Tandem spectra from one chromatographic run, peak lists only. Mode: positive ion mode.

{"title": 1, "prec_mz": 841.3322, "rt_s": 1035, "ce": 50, "mass_to_charge": [517.814,553.471], "intensity": [100,97]}

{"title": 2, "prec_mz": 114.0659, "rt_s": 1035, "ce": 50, "mass_to_charge": [44.049,68.049,72.081,114.066], "intensity": [87,19,24,100]}

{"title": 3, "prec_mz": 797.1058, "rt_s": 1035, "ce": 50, "mass_to_charge": [84.081,86.096,110.071,358.280], "intensity": [59,60,100,33]}

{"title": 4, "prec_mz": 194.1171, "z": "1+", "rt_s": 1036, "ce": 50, "mass_to_charge": [58.065,107.049,135.044,140.983,194.117], "intensity": [31,21,100,6,62]}

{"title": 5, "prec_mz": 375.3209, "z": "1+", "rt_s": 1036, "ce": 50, "mass_to_charge": [59.539,69.459,86.260,155.343,156.612,219.214,232.983], "intensity": [94,89,97,94,92,100,84]}

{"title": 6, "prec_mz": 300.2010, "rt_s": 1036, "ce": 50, "mass_to_charge": [65.283,88.206,89.060,89.357,162.854,213.052], "intensity": [66,78,71,72,78,100]}

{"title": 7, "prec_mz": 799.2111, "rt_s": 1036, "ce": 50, "mass_to_charge": [84.081,86.096,110.071,129.103,456.510], "intensity": [48,70,100,39,36]}

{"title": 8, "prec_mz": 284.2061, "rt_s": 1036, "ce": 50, "mass_to_charge": [60.689,65.676,97.944,107.706,152.629,218.515,272.021], "intensity": [100,76,69,86,80,64,72]}

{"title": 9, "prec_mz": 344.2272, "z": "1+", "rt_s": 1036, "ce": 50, "mass_to_charge": [57.912,108.000,108.909,128.092], "intensity": [92,91,100,96]}

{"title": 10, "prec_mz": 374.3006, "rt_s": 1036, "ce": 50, "mass_to_charge": [59.816,123.732,228.418,306.938], "intensity": [91,100,95,84]}

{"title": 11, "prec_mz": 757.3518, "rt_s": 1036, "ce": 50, "mass_to_charge": [102.288,110.071,369.844], "intensity": [42,100,49]}

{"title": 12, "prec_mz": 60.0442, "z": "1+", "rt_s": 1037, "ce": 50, "mass_to_charge": [42.034,43.018,60.044], "intensity": [2,36,100]}

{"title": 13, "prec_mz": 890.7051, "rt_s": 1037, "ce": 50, "mass_to_charge": [892.153,4937.847], "intensity": [85,100]}

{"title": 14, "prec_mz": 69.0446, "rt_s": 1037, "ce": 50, "mass_to_charge": [42.290,45.875,54.447,59.053,69.045], "intensity": [7,9,9,9,100]}

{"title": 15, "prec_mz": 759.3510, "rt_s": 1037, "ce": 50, "mass_to_charge": [83.328,84.081,89.128,92.374,95.741,110.071,348.573,423.053], "intensity": [41,100,41,44,55,70,55,57]}

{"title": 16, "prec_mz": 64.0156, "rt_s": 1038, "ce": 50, "mass_to_charge": [41.723], "intensity": [100]}

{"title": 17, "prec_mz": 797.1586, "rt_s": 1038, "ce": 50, "mass_to_charge": [431.934], "intensity": [100]}

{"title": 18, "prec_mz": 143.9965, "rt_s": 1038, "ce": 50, "mass_to_charge": [45.199,51.032,57.133,66.137,72.081], "intensity": [46,58,43,52,100]}

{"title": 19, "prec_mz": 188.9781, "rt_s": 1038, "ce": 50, "mass_to_charge": [50.244,51.070,51.501,56.227,85.534,138.035,169.317], "intensity": [100,85,91,94,91,92,100]}

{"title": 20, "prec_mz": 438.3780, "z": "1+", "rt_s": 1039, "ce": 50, "mass_to_charge": [135.708,248.829], "intensity": [92,100]}

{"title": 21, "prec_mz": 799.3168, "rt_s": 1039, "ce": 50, "mass_to_charge": [432.052,437.625,484.240,528.307,550.717,550.818,586.541,653.659,664.304,672.105,681.304,681.864,773.116,773.293], "intensity": [61,64,66,68,81,64,62,62,100,80,73,62,70,75]}

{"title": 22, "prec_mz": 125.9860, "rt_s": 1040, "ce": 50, "mass_to_charge": [71.229,74.396,108.044], "intensity": [100,76,89]}

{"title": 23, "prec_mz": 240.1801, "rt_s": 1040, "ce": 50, "mass_to_charge": [58.646,64.198,64.218,70.647,77.238,80.279,94.511,113.768,151.542,204.726], "intensity": [96,83,82,98,92,100,91,85,95,87]}

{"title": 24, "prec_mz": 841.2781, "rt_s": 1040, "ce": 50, "mass_to_charge": [442.986], "intensity": [100]}

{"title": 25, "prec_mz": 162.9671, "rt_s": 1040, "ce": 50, "mass_to_charge": [41.475,89.338,124.364], "intensity": [100,87,80]}

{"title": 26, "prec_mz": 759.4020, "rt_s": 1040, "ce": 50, "mass_to_charge": [84.081,110.071,136.124,176.989,505.717,677.815], "intensity": [74,100,46,47,48,51]}

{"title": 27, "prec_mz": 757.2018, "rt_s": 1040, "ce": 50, "mass_to_charge": [117.541,131.435,153.202,180.981,205.541,406.592], "intensity": [94,96,86,98,100,100]}

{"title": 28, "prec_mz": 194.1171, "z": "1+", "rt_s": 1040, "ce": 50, "mass_to_charge": [58.065,107.049,135.044,138.109,194.117], "intensity": [26,24,100,7,76]}

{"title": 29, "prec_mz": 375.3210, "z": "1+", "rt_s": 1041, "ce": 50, "mass_to_charge": [58.983,118.846,155.073,225.149], "intensity": [100,100,91,94]}

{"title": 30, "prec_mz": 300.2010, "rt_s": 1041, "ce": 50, "mass_to_charge": [89.060,162.021], "intensity": [80,100]}

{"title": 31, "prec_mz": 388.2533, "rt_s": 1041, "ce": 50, "mass_to_charge": [57.483,96.781,101.777,169.825,197.191,248.348,356.375], "intensity": [85,78,78,82,77,88,100]}

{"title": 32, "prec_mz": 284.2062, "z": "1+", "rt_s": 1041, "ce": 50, "mass_to_charge": [68.403,199.400,228.904], "intensity": [90,95,100]}

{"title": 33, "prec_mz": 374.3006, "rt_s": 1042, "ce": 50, "mass_to_charge": [55.531,59.013,73.971,88.227,96.888,110.158,157.781,228.424], "intensity": [58,56,54,63,63,60,57,100]}

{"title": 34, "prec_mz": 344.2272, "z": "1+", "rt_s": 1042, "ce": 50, "mass_to_charge": [94.094,96.114,204.952,263.157], "intensity": [98,96,97,100]}

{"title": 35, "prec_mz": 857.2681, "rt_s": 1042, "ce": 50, "mass_to_charge": [90.901,147.879,345.919,765.123], "intensity": [83,85,82,100]}

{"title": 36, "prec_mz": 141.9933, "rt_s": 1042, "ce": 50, "mass_to_charge": [72.089,83.899,118.967], "intensity": [64,60,100]}

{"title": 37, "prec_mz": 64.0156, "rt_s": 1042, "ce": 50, "mass_to_charge": [43.560,46.955], "intensity": [95,100]}

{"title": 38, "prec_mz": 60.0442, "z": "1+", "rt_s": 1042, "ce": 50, "mass_to_charge": [42.034,43.018,60.044], "intensity": [2,35,100]}

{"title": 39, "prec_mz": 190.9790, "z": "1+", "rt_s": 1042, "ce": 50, "mass_to_charge": [51.690,71.361,84.559,92.741,105.963,185.706], "intensity": [53,54,57,57,100,53]}

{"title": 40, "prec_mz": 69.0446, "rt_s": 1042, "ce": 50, "mass_to_charge": [60.576,62.585,69.045], "intensity": [10,9,100]}

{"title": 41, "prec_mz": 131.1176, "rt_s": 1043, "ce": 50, "mass_to_charge": [125.057,131.118], "intensity": [23,100]}

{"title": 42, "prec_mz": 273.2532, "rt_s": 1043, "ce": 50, "mass_to_charge": [54.889,70.815,111.285,178.289,180.081], "intensity": [55,58,58,63,100]}

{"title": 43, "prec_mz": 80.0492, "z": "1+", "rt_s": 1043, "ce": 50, "mass_to_charge": [44.348,80.050], "intensity": [24,100]}

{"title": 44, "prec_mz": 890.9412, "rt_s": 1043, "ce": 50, "mass_to_charge": [408.256,432.864,456.473,457.472,474.292,477.609,522.126,577.445,624.303,673.580,689.587,740.265,849.473,856.173], "intensity": [100,84,94,89,76,72,92,97,80,87,98,75,79,82]}

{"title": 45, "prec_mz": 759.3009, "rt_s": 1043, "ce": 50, "mass_to_charge": [94.061,252.141,424.037,493.788,736.448], "intensity": [87,84,89,100,99]}

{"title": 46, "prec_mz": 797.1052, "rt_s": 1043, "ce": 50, "mass_to_charge": [84.081,86.096,110.071,129.103,319.297,358.964,722.653,744.401], "intensity": [67,57,100,67,48,57,63,61]}

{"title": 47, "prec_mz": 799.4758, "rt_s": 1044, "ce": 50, "mass_to_charge": [84.080,110.071,278.694,394.356,487.993], "intensity": [59,100,45,48,45]}

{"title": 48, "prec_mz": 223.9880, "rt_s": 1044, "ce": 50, "mass_to_charge": [92.091,147.326], "intensity": [100,95]}

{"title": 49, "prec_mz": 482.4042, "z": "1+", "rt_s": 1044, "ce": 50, "mass_to_charge": [74.454,85.564,91.618,119.744,140.655,165.338,191.842], "intensity": [87,100,97,86,84,80,87]}

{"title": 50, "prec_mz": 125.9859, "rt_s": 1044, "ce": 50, "mass_to_charge": [40.244,41.225,53.749,69.229,81.034,84.960], "intensity": [63,66,76,75,65,100]}

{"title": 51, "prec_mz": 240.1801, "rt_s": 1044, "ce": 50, "mass_to_charge": [55.174,97.619], "intensity": [82,100]}

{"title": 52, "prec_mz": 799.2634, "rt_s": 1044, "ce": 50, "mass_to_charge": [110.072,119.126,238.931,497.120,620.351,700.465], "intensity": [100,98,85,82,85,97]}

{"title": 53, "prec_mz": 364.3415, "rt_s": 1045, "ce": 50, "mass_to_charge": [52.789,94.072,119.653,260.169,293.505], "intensity": [85,86,100,93,91]}

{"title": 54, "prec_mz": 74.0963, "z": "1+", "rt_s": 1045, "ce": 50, "mass_to_charge": [46.065,74.096], "intensity": [11,100]}

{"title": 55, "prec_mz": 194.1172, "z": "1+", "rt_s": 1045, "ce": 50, "mass_to_charge": [58.065,107.049,135.044,194.118], "intensity": [27,19,100,53]}

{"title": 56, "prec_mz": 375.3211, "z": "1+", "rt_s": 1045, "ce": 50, "mass_to_charge": [61.306,74.013,115.790], "intensity": [88,100,97]}

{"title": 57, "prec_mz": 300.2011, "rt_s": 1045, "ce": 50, "mass_to_charge": [57.352,75.516,78.919,81.642,89.680,104.737,113.196,155.776,177.233,219.679], "intensity": [81,84,83,72,73,86,100,79,82,79]}

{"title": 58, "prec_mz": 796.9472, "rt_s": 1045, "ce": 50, "mass_to_charge": [86.098,110.071,352.211,743.229], "intensity": [86,100,77,77]}

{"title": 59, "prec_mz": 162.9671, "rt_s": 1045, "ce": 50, "mass_to_charge": [65.541,91.449,101.637,125.571], "intensity": [89,85,100,88]}

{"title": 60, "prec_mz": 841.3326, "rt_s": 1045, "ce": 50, "mass_to_charge": [110.071,172.604,254.814,283.388,292.746,297.479], "intensity": [100,71,65,72,73,72]}

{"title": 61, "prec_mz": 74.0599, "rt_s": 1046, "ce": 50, "mass_to_charge": [46.065,74.060], "intensity": [100,8]}

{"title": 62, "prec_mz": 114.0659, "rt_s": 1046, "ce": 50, "mass_to_charge": [44.049,72.081,86.060,87.865,114.066], "intensity": [100,39,21,17,85]}

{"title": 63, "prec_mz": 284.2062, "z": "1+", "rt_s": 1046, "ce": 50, "mass_to_charge": [59.140,59.353,247.183], "intensity": [98,100,97]}

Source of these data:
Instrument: Thermo Orbitrap Exploris 240
Run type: blank
Study: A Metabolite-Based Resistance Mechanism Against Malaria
